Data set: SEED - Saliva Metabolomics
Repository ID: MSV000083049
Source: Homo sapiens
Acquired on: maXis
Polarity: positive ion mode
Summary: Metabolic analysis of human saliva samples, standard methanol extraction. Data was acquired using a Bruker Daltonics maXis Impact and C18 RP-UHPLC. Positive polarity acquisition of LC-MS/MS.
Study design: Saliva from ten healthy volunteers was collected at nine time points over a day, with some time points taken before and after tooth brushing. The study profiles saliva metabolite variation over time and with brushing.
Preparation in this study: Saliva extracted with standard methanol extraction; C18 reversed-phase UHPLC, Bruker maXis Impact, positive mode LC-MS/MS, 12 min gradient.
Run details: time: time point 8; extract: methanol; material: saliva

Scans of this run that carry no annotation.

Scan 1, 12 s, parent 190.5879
<pre>
81.045:0.11
82.053:0.22
83.060:0.21
93.045:0.23
94.052:0.03
95.061:0.06
108.057:0.04
109.064:0.13
110.071:1.00
111.074:0.07
120.056:0.04
</pre>

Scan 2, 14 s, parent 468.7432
<pre>
112.896:0.15
114.893:0.11
180.903:0.04
196.878:0.37
198.876:0.06
202.888:0.04
212.852:1.00
214.850:0.27
218.861:0.08
234.835:0.07
236.833:0.03
250.806:0.04
314.798:0.04
320.808:0.09
336.781:0.22
338.781:0.05
338.819:0.05
352.755:0.06
354.755:0.03
354.791:0.08
376.774:0.06
392.747:0.03
</pre>

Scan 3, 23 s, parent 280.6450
<pre>
83.061:0.03
84.045:0.03
84.081:0.15
93.045:0.05
103.054:0.17
110.071:1.00
111.073:0.06
120.081:0.88
121.084:0.07
129.102:0.09
130.086:0.08
136.076:0.05
147.113:0.03
166.061:0.03
176.082:0.11
194.092:0.14
212.117:0.06
221.104:0.05
239.114:0.11
258.144:0.03
267.110:0.04
268.108:0.03
</pre>

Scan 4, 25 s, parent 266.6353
<pre>
70.066:0.14
83.061:0.13
84.081:0.03
91.055:0.06
93.045:0.14
110.071:1.00
111.075:0.07
112.087:0.13
119.049:0.08
121.039:0.03
123.048:0.04
136.076:0.32
137.079:0.04
155.090:0.03
165.055:0.07
169.108:0.05
173.093:0.03
182.082:0.04
185.103:0.06
215.114:0.08
232.140:0.11
235.120:0.06
</pre>

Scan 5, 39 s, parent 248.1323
<pre>
70.066:0.45
84.045:0.26
98.061:0.05
110.072:0.13
113.076:0.03
115.086:0.02
120.080:0.02
126.055:0.04
127.087:1.00
128.090:0.07
130.050:0.27
138.055:0.23
147.076:0.05
155.081:0.56
156.084:0.04
167.118:0.06
195.112:0.08
227.103:0.02
244.131:0.04
</pre>

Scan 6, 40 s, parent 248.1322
<pre>
70.066:0.65
84.045:0.32
84.082:0.03
98.061:0.06
102.055:0.03
110.071:0.12
115.086:0.03
126.055:0.05
127.087:1.00
128.090:0.07
130.050:0.36
136.929:0.03
138.055:0.23
147.077:0.07
151.124:0.05
155.082:0.81
156.084:0.08
157.109:0.03
167.118:0.10
195.113:0.11
224.138:0.04
244.132:0.04
</pre>

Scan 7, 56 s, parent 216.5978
<pre>
77.039:0.05
83.061:0.14
84.045:0.07
91.055:0.06
93.045:0.14
93.070:0.03
102.054:0.02
103.055:0.43
104.057:0.03
110.072:1.00
111.074:0.05
116.069:0.05
120.081:0.88
121.084:0.06
131.049:0.03
136.052:0.02
156.077:0.03
175.098:0.06
176.082:0.03
</pre>

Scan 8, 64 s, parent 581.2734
<pre>
110.071:0.63
127.088:0.33
155.083:0.31
158.093:0.32
168.077:0.74
169.062:0.31
186.086:0.39
226.119:0.40
257.126:0.70
258.108:0.47
266.116:0.91
283.140:0.39
323.173:0.31
335.147:0.35
380.172:0.39
412.194:0.31
480.224:0.31
488.733:1.00
489.235:0.47
491.203:0.33
526.239:0.53
572.268:0.48
</pre>

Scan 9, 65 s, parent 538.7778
<pre>
70.066:0.23
126.055:0.08
127.087:0.97
128.089:0.08
129.102:0.29
147.077:0.16
155.082:1.00
156.084:0.07
195.113:0.07
198.124:0.09
226.119:0.36
227.117:0.08
244.129:0.52
245.134:0.07
252.135:0.13
283.140:0.13
340.162:0.14
409.184:0.07
413.214:0.08
454.203:0.07
461.741:0.22
462.243:0.13
</pre>

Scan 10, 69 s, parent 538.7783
<pre>
70.066:0.22
127.087:0.94
128.090:0.09
129.102:0.23
147.077:0.12
155.081:1.00
156.085:0.10
195.113:0.06
198.124:0.08
226.119:0.37
244.130:0.44
245.133:0.06
252.134:0.11
283.140:0.14
323.171:0.06
340.162:0.16
372.224:0.06
409.183:0.06
413.214:0.09
454.204:0.06
461.741:0.23
462.242:0.11
</pre>

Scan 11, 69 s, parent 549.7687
<pre>
70.065:0.11
127.087:0.82
128.090:0.07
129.104:0.04
147.076:0.13
155.081:1.00
156.084:0.05
195.112:0.05
244.130:0.33
252.133:0.21
266.115:0.05
301.151:0.22
398.203:0.52
399.205:0.09
424.204:0.06
472.732:0.16
473.235:0.08
477.242:0.05
493.217:0.04
547.752:0.04
548.243:0.06
549.767:0.34
</pre>

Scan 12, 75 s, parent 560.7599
<pre>
127.087:0.07
182.083:0.05
266.110:0.05
358.145:0.05
372.142:0.11
380.657:0.11
381.158:0.06
436.191:0.14
436.691:0.08
448.206:0.06
496.730:0.16
497.232:0.07
538.249:0.10
538.751:0.09
549.237:0.07
549.736:0.07
552.248:0.11
552.743:0.09
557.752:0.22
558.251:0.11
558.753:0.10
560.759:1.00
</pre>

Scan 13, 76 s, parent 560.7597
<pre>
127.086:0.09
155.081:0.08
315.123:0.04
358.144:0.04
372.145:0.04
380.658:0.09
381.151:0.06
436.192:0.10
436.692:0.11
448.201:0.06
462.212:0.04
496.734:0.11
497.228:0.05
538.249:0.13
549.238:0.05
549.739:0.05
552.246:0.16
552.746:0.09
557.750:0.14
558.256:0.10
558.750:0.07
560.758:1.00
</pre>

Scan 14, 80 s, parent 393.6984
<pre>
70.066:0.36
98.060:0.14
110.072:0.69
129.102:0.22
130.051:0.29
147.077:0.50
162.103:0.28
167.094:0.25
167.119:0.33
195.113:0.18
210.114:0.29
224.115:0.22
227.104:0.22
229.129:0.15
234.098:0.43
235.119:0.30
244.130:0.59
245.132:0.18
252.109:1.00
309.155:0.14
321.168:0.26
349.162:0.58
</pre>

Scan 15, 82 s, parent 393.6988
<pre>
70.066:0.47
98.060:0.13
110.072:0.61
126.055:0.14
129.103:0.17
147.076:0.32
162.103:0.41
167.093:0.11
167.118:0.34
195.113:0.14
224.114:0.27
234.099:0.36
235.118:0.16
244.130:0.66
252.110:1.00
253.110:0.13
264.170:0.17
321.167:0.24
341.179:0.12
349.163:0.51
350.164:0.12
361.199:0.10
</pre>

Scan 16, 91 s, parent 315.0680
<pre>
70.066:0.05
110.072:0.11
118.921:0.04
132.986:0.06
135.003:1.00
136.931:0.06
137.078:0.04
138.067:0.04
149.059:0.07
154.946:0.04
181.072:0.24
195.109:0.05
212.144:0.03
225.035:0.07
243.051:0.09
253.043:0.03
259.065:0.03
261.057:0.14
271.008:0.03
</pre>

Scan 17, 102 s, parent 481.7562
<pre>
70.065:0.25
110.073:0.09
127.087:1.00
128.088:0.08
129.101:0.16
147.077:0.26
155.082:0.50
186.123:0.10
195.113:0.14
198.122:0.23
226.119:0.33
227.117:0.08
244.130:0.31
252.136:0.11
283.140:0.10
340.165:0.12
356.193:0.09
381.190:0.07
404.718:0.20
405.219:0.09
468.256:0.21
469.257:0.07
</pre>

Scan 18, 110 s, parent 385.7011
<pre>
70.065:0.11
98.061:0.14
110.071:0.13
136.062:0.21
147.079:0.13
162.076:0.16
167.118:0.07
172.110:0.06
188.057:0.17
192.056:0.09
206.066:0.10
226.114:0.06
231.123:0.07
234.060:0.17
244.127:0.12
252.073:1.00
266.116:0.07
266.156:0.08
269.160:0.07
291.144:0.09
337.173:0.15
366.210:0.08
</pre>

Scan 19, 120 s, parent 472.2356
<pre>
70.066:0.16
84.045:0.08
110.071:0.27
127.086:0.08
155.084:0.07
167.093:0.09
226.118:0.07
234.099:0.09
237.136:0.07
252.109:0.10
254.162:0.19
257.124:0.08
335.146:0.14
363.142:0.07
380.167:0.10
382.219:0.13
411.246:0.46
412.248:0.13
422.213:0.08
439.241:1.00
440.244:0.28
463.204:0.09
</pre>

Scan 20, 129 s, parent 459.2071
<pre>
70.066:0.34
115.087:0.04
127.086:1.00
128.090:0.09
130.050:0.08
147.076:0.20
155.081:0.56
157.096:0.05
185.094:0.05
213.123:0.06
226.119:0.11
227.101:0.06
244.129:0.35
252.136:0.06
266.111:0.04
310.177:0.04
331.163:0.06
353.144:0.05
382.172:0.06
405.187:0.12
410.166:0.06
430.696:0.05
</pre>

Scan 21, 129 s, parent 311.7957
<pre>
70.065:1.00
84.044:0.25
110.070:0.13
127.087:0.46
155.082:0.14
197.100:0.12
211.079:0.21
220.069:0.12
225.019:0.17
225.075:0.14
228.067:0.11
231.075:0.12
236.072:0.21
238.087:0.25
267.078:0.15
280.099:0.18
281.093:0.16
285.086:0.26
288.116:0.21
294.078:0.12
302.112:0.29
303.116:0.13
</pre>

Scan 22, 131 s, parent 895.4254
<pre>
127.086:0.03
155.081:0.06
244.129:0.09
269.160:0.02
323.173:0.02
331.161:0.04
380.192:0.06
437.213:0.03
498.229:0.02
508.248:0.02
541.273:0.02
548.247:0.03
565.273:0.10
566.275:0.03
634.293:0.05
635.280:0.06
652.304:0.20
653.307:0.07
741.351:0.06
877.414:0.02
878.407:0.03
895.424:1.00
</pre>

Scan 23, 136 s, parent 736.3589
<pre>
110.071:0.16
197.103:0.13
214.130:0.12
257.124:0.11
258.109:0.09
275.135:0.06
412.193:0.06
439.241:0.05
496.263:0.06
585.298:0.10
585.800:0.06
599.295:0.09
599.798:0.07
607.809:0.09
608.310:0.06
663.325:0.13
663.826:0.11
664.326:0.05
727.848:0.14
728.349:0.11
728.848:0.05
736.358:1.00
</pre>

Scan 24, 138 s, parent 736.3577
<pre>
110.071:0.20
197.102:0.15
214.129:0.12
257.124:0.14
258.107:0.11
266.124:0.05
275.136:0.05
412.195:0.07
439.240:0.06
496.261:0.08
585.298:0.09
585.798:0.07
599.297:0.10
599.795:0.06
607.809:0.09
608.310:0.07
663.324:0.14
663.824:0.11
727.350:0.05
727.846:0.14
728.346:0.12
736.357:1.00
</pre>

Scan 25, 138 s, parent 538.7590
<pre>
70.065:0.14
101.071:0.05
127.086:0.39
130.049:0.11
147.076:0.39
155.081:0.50
156.084:0.05
181.097:0.05
195.111:0.05
209.092:0.05
226.118:0.11
227.102:0.11
229.092:0.04
244.129:1.00
245.131:0.13
252.133:0.13
283.140:0.05
323.170:0.08
349.186:0.04
380.192:0.04
454.203:0.04
477.243:0.08
</pre>

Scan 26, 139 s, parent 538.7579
<pre>
70.065:0.13
84.044:0.05
101.071:0.04
126.054:0.04
127.086:0.37
130.049:0.10
147.076:0.39
155.081:0.51
156.084:0.05
181.097:0.04
195.112:0.06
209.092:0.05
226.118:0.12
227.102:0.12
244.129:1.00
245.131:0.13
252.133:0.14
323.169:0.08
340.126:0.04
437.211:0.04
454.204:0.05
477.244:0.08
</pre>

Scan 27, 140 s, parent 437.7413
<pre>
70.065:0.33
98.060:0.14
126.055:0.22
127.086:1.00
128.089:0.08
129.102:0.46
147.076:0.18
155.081:0.77
156.084:0.07
167.117:0.09
186.123:0.36
195.112:0.13
227.102:0.06
244.129:0.70
245.132:0.09
252.133:0.11
283.176:0.54
284.179:0.09
312.178:0.06
372.223:0.05
380.228:0.50
381.231:0.12
</pre>

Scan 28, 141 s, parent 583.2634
<pre>
70.065:0.19
98.060:0.16
122.071:0.14
126.054:0.33
127.086:0.27
147.076:0.14
155.081:0.32
167.092:0.50
167.117:0.16
178.061:0.39
195.087:1.00
195.109:0.23
226.118:0.13
244.128:0.56
263.113:0.14
341.684:0.31
390.210:0.76
390.711:0.26
438.737:0.45
439.239:0.20
487.262:0.93
487.764:0.44
</pre>

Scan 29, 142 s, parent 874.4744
<pre>
127.086:0.02
155.081:0.11
195.112:0.01
244.129:0.02
252.134:0.09
283.176:0.03
349.186:0.07
350.189:0.02
372.223:0.02
380.228:0.11
381.231:0.02
477.280:0.16
478.283:0.04
503.260:0.02
526.296:0.02
623.349:0.09
624.351:0.03
631.353:0.12
632.356:0.04
720.401:0.15
721.404:0.06
874.475:1.00
</pre>

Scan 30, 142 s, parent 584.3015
<pre>
70.065:0.15
98.060:0.16
122.071:0.14
126.055:0.29
127.086:0.37
147.076:0.14
155.081:0.41
167.092:0.50
167.117:0.17
178.061:0.36
195.087:1.00
195.110:0.24
226.118:0.15
244.129:0.59
341.684:0.29
390.211:0.69
390.712:0.28
438.735:0.37
439.238:0.21
487.261:0.86
487.764:0.54
488.264:0.14
</pre>

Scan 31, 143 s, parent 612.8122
<pre>
70.066:0.08
110.071:0.69
126.055:0.19
167.117:0.10
195.112:0.13
224.113:0.25
234.098:0.36
235.117:0.14
244.128:0.14
252.108:1.00
253.111:0.12
341.684:0.20
342.185:0.09
349.160:0.14
390.210:0.45
390.712:0.19
438.735:0.28
439.239:0.17
487.262:0.49
487.763:0.29
488.264:0.09
612.811:0.39
</pre>

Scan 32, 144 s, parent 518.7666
<pre>
70.065:0.21
98.060:0.10
126.054:0.16
127.086:0.96
129.102:0.18
130.065:0.11
147.076:0.12
147.112:0.18
155.081:1.00
156.082:0.12
195.112:0.13
205.097:0.18
235.107:0.11
244.128:0.49
244.165:0.58
245.168:0.10
252.133:0.20
253.118:0.19
283.175:0.13
331.196:0.15
380.228:0.20
391.196:0.09
</pre>

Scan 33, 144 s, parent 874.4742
<pre>
127.086:0.02
155.081:0.11
195.112:0.02
244.128:0.04
252.133:0.11
283.176:0.02
341.182:0.03
349.185:0.09
372.222:0.02
380.228:0.12
381.232:0.02
477.280:0.16
478.285:0.05
503.263:0.02
623.349:0.09
624.350:0.04
631.353:0.12
632.357:0.05
710.347:0.02
720.400:0.15
721.405:0.06
874.474:1.00
</pre>

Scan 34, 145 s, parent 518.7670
<pre>
70.065:0.23
126.055:0.13
127.086:1.00
128.089:0.08
129.102:0.14
147.076:0.09
155.081:0.98
156.083:0.11
186.123:0.09
195.111:0.08
205.096:0.09
244.128:0.25
244.165:0.10
245.112:0.47
252.134:0.12
253.118:0.08
254.160:0.08
283.176:0.23
334.187:0.08
380.227:0.10
516.284:0.17
516.785:0.10
</pre>

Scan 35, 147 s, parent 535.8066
<pre>
70.065:0.22
110.071:0.09
126.054:0.10
127.086:0.31
129.102:0.20
130.049:0.13
147.076:0.42
155.081:0.40
162.113:0.13
164.110:0.09
195.111:0.14
226.118:0.14
227.102:0.11
244.128:1.00
245.113:0.46
252.133:0.12
254.161:0.10
258.156:0.09
269.160:0.09
283.175:0.09
380.227:0.17
535.806:0.17
</pre>

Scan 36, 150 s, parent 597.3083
<pre>
70.065:0.14
98.060:0.06
126.054:0.12
127.086:0.65
128.089:0.05
155.081:1.00
156.081:0.09
167.117:0.07
195.112:0.13
226.117:0.06
252.133:0.24
253.131:0.07
349.185:0.10
374.695:0.10
423.220:0.20
423.721:0.10
471.746:0.13
472.249:0.05
520.272:0.24
520.774:0.14
521.272:0.05
597.308:0.08
</pre>

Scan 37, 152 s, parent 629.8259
<pre>
70.065:0.25
126.054:0.24
127.086:0.75
129.065:0.23
129.102:0.31
146.092:0.31
147.076:0.21
155.081:0.96
226.118:0.27
240.097:0.40
244.128:1.00
252.133:0.23
257.123:0.22
297.118:0.31
380.226:0.21
394.172:0.20
411.233:0.25
473.257:0.25
508.285:0.55
605.337:0.24
620.820:0.31
621.321:0.26
</pre>

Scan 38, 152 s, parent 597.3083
<pre>
70.065:0.16
126.054:0.17
127.085:0.80
129.100:0.10
155.081:1.00
156.084:0.11
167.116:0.10
195.112:0.14
226.118:0.12
244.128:0.28
252.132:0.23
253.131:0.09
283.174:0.06
349.184:0.10
374.692:0.07
423.221:0.18
423.717:0.10
471.745:0.14
520.271:0.23
520.771:0.15
594.327:0.07
597.311:0.07
</pre>

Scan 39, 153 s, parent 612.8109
<pre>
70.065:0.16
110.071:0.07
127.086:1.00
128.089:0.09
155.081:0.77
156.083:0.07
213.122:0.38
226.117:0.13
252.132:0.11
254.160:0.17
269.159:0.11
369.222:0.07
380.189:0.10
466.274:0.48
467.277:0.12
508.246:0.07
535.775:0.13
536.275:0.09
584.300:0.16
584.801:0.11
605.275:0.09
612.811:0.82
</pre>

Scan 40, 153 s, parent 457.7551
<pre>
70.065:0.42
98.060:0.51
126.054:0.65
127.086:0.10
129.102:0.43
147.076:0.28
155.081:0.16
167.117:0.29
186.123:0.33
195.112:0.35
227.101:0.10
244.128:1.00
245.128:0.13
283.175:0.68
284.178:0.11
312.177:0.34
312.678:0.13
360.703:0.24
361.204:0.12
380.227:0.67
381.229:0.16
409.230:0.14
</pre>

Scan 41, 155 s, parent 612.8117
<pre>
70.065:0.18
127.086:1.00
128.089:0.07
155.081:0.90
195.112:0.13
213.123:0.31
226.118:0.15
252.133:0.20
254.160:0.14
269.159:0.10
270.143:0.21
349.185:0.11
367.196:0.19
380.189:0.07
464.249:0.20
466.275:0.37
467.278:0.10
535.774:0.12
584.301:0.13
584.805:0.08
605.277:0.08
612.811:0.64
</pre>

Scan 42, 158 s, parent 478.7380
<pre>
70.066:0.41
110.071:0.40
126.054:0.13
127.086:1.00
129.067:0.10
129.102:0.39
147.076:0.19
155.081:0.81
157.097:0.20
167.083:0.19
185.097:0.19
186.124:0.24
195.112:0.14
213.123:0.28
244.129:0.73
252.134:0.21
254.161:0.26
283.177:0.58
380.229:0.87
381.231:0.12
463.203:0.11
466.275:0.35
</pre>

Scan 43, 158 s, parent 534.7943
<pre>
70.065:0.18
98.060:0.13
126.055:0.27
127.087:0.77
129.102:0.15
155.081:1.00
156.084:0.09
167.118:0.13
186.124:0.11
195.113:0.25
244.129:0.38
252.134:0.23
283.176:0.32
312.179:0.09
349.187:0.11
360.705:0.11
380.229:0.50
381.232:0.11
409.231:0.10
457.757:0.11
477.282:0.18
526.298:0.15
</pre>

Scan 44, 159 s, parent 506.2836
<pre>
70.066:0.33
98.060:0.50
126.055:0.89
127.086:0.17
129.102:0.31
147.076:0.31
155.081:0.20
167.118:0.37
186.124:0.23
195.113:0.62
244.129:1.00
245.132:0.15
283.176:0.56
312.179:0.36
360.704:0.37
361.207:0.15
380.228:0.84
381.231:0.16
409.231:0.32
409.731:0.15
457.757:0.20
477.282:0.30
</pre>

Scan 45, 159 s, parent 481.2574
<pre>
70.065:0.27
126.055:0.10
127.086:1.00
128.089:0.08
129.102:0.36
147.076:0.16
155.081:0.92
157.097:0.21
167.081:0.15
185.092:0.16
186.123:0.26
195.113:0.11
244.129:0.68
245.132:0.09
252.134:0.21
283.176:0.70
284.179:0.11
312.178:0.10
339.166:0.10
380.228:0.93
381.231:0.22
467.262:0.07
</pre>

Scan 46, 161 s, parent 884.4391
<pre>
138.054:0.04
147.076:0.13
155.081:0.05
157.097:0.25
185.092:0.18
204.086:0.05
216.098:0.04
244.129:1.00
245.132:0.14
283.176:0.08
354.176:0.05
380.229:0.11
467.260:0.10
692.369:0.04
762.880:0.08
763.381:0.08
792.398:0.06
792.899:0.04
840.929:0.04
875.926:0.05
876.428:0.05
884.439:0.83
</pre>

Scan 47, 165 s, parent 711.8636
<pre>
70.065:0.48
110.071:0.47
126.055:0.48
127.086:0.57
155.081:0.77
167.117:0.27
168.076:0.29
195.112:0.52
226.118:0.40
252.133:0.31
266.112:1.00
283.139:0.61
349.186:0.27
367.196:0.51
390.209:0.44
438.737:0.33
464.248:0.37
487.263:0.64
487.764:0.35
508.285:0.34
561.300:0.66
622.027:0.32
</pre>

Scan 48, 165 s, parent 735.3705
<pre>
70.065:0.27
110.071:0.32
126.054:0.16
127.086:1.00
155.081:0.76
195.112:0.12
213.122:0.25
226.118:0.21
252.109:0.14
335.146:0.14
380.185:0.12
466.275:0.34
577.281:0.20
605.276:0.36
662.343:0.14
662.677:0.13
702.329:0.14
717.376:0.18
727.044:0.21
727.377:0.32
727.713:0.20
735.370:0.96
</pre>

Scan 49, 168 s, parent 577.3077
<pre>
70.065:0.16
98.060:0.08
126.055:0.15
127.086:0.75
155.081:1.00
156.084:0.08
167.118:0.08
195.113:0.13
213.124:0.11
226.118:0.09
252.133:0.22
349.186:0.11
354.692:0.12
403.219:0.24
403.721:0.11
451.745:0.15
452.246:0.07
483.266:0.06
500.270:0.24
500.772:0.15
551.293:0.07
577.303:0.06
</pre>

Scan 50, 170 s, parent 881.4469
<pre>
266.114:0.16
275.134:0.05
283.140:0.08
335.171:0.10
363.166:0.15
389.178:0.10
448.255:0.14
476.250:0.19
477.252:0.05
493.277:0.08
533.271:0.11
550.297:0.08
599.314:0.10
607.319:0.06
696.366:0.52
697.370:0.19
718.353:0.05
735.377:0.06
863.435:0.27
864.431:0.17
865.432:0.06
881.445:1.00
</pre>

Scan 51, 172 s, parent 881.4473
<pre>
266.113:0.20
275.135:0.06
283.140:0.13
308.198:0.06
335.172:0.14
363.167:0.20
389.178:0.11
448.256:0.15
476.251:0.22
493.277:0.10
533.271:0.14
550.298:0.10
599.314:0.11
607.321:0.06
696.366:0.59
697.371:0.23
718.351:0.07
735.377:0.08
863.436:0.28
864.432:0.19
865.432:0.06
881.446:1.00
</pre>

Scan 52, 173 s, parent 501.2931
<pre>
70.066:0.40
98.060:0.21
126.056:0.50
129.103:0.44
141.103:0.18
147.076:0.18
155.082:0.22
167.118:0.20
169.098:0.25
183.150:0.70
186.124:0.47
195.113:0.35
211.145:0.32
226.118:0.28
244.130:1.00
299.171:0.52
347.698:0.77
348.202:0.34
354.215:0.63
396.225:0.62
396.725:0.22
451.268:0.51
</pre>

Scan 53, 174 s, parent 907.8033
<pre>
70.066:0.11
155.083:0.16
157.098:0.27
185.092:0.25
226.120:0.14
244.130:1.00
283.141:0.15
283.176:0.18
316.187:0.28
380.231:0.34
457.760:0.23
458.259:0.11
477.279:0.13
532.261:0.11
598.827:0.28
599.326:0.20
623.352:0.20
720.407:0.22
721.407:0.11
762.881:0.13
817.458:0.19
907.804:0.89
</pre>

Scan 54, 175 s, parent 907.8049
<pre>
70.065:0.16
126.056:0.20
155.082:0.35
157.098:0.46
185.093:0.28
226.119:0.22
244.129:1.00
283.141:0.22
283.178:0.33
316.189:0.28
380.231:0.51
457.758:0.22
458.263:0.15
467.261:0.15
477.283:0.20
574.336:0.15
598.828:0.24
599.323:0.18
623.352:0.27
720.410:0.22
817.460:0.17
907.805:0.94
</pre>

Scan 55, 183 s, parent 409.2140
<pre>
86.098:0.04
107.051:0.04
110.072:0.04
119.052:0.04
121.068:0.03
127.089:0.03
129.103:0.03
136.078:1.00
137.081:0.10
146.062:0.27
147.065:0.05
155.084:0.03
188.074:0.13
191.082:0.12
198.055:0.03
205.102:0.13
216.068:0.10
233.095:0.13
250.121:0.32
251.115:0.03
287.144:0.04
295.169:0.04
</pre>

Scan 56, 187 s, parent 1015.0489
<pre>
127.088:0.14
155.083:0.32
244.132:0.15
252.137:0.13
349.191:0.06
389.186:0.04
429.250:0.03
451.272:0.07
548.323:0.20
549.327:0.06
674.334:0.05
694.394:0.04
777.367:0.04
791.448:0.20
792.452:0.09
888.982:0.03
937.508:0.14
938.013:0.12
938.513:0.07
939.013:0.03
1001.588:0.03
1015.048:1.00
</pre>

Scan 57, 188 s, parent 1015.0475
<pre>
127.088:0.17
155.083:0.32
244.132:0.17
252.137:0.17
349.191:0.09
354.218:0.03
363.206:0.03
429.249:0.03
451.272:0.09
548.324:0.23
549.328:0.06
597.343:0.03
674.334:0.04
694.396:0.06
791.449:0.21
792.450:0.09
793.453:0.03
937.508:0.14
938.011:0.14
938.512:0.08
1001.584:0.04
1015.047:1.00
</pre>

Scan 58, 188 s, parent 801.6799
<pre>
126.056:0.18
127.088:0.30
155.083:0.55
183.151:0.24
195.115:0.18
226.121:0.31
248.091:0.22
250.122:0.59
252.137:0.27
278.116:0.78
349.192:0.24
391.202:1.00
392.202:0.27
411.156:0.37
451.271:0.28
514.258:0.28
514.759:0.18
524.240:0.22
656.025:0.40
656.360:0.46
656.693:0.31
674.332:0.20
</pre>

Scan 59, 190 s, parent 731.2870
<pre>
175.121:0.40
185.057:0.14
199.074:0.23
242.078:0.14
286.106:0.16
299.103:0.23
304.165:0.44
314.101:0.14
382.140:0.14
400.150:0.18
410.135:0.15
428.145:0.40
433.209:0.52
548.236:1.00
549.239:0.25
556.206:0.30
661.322:0.66
662.322:0.29
682.297:0.49
682.799:0.33
683.300:0.17
731.288:0.16
</pre>

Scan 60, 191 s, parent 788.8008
<pre>
145.062:0.10
155.083:0.10
173.058:0.27
175.121:0.32
199.073:0.11
230.079:0.22
304.165:0.40
314.101:0.12
345.108:0.16
433.208:0.44
525.162:0.12
543.174:0.20
548.236:1.00
549.238:0.25
661.322:0.54
662.325:0.19
671.233:0.16
730.804:0.09
731.305:0.11
739.812:0.32
740.312:0.26
788.801:0.28
</pre>
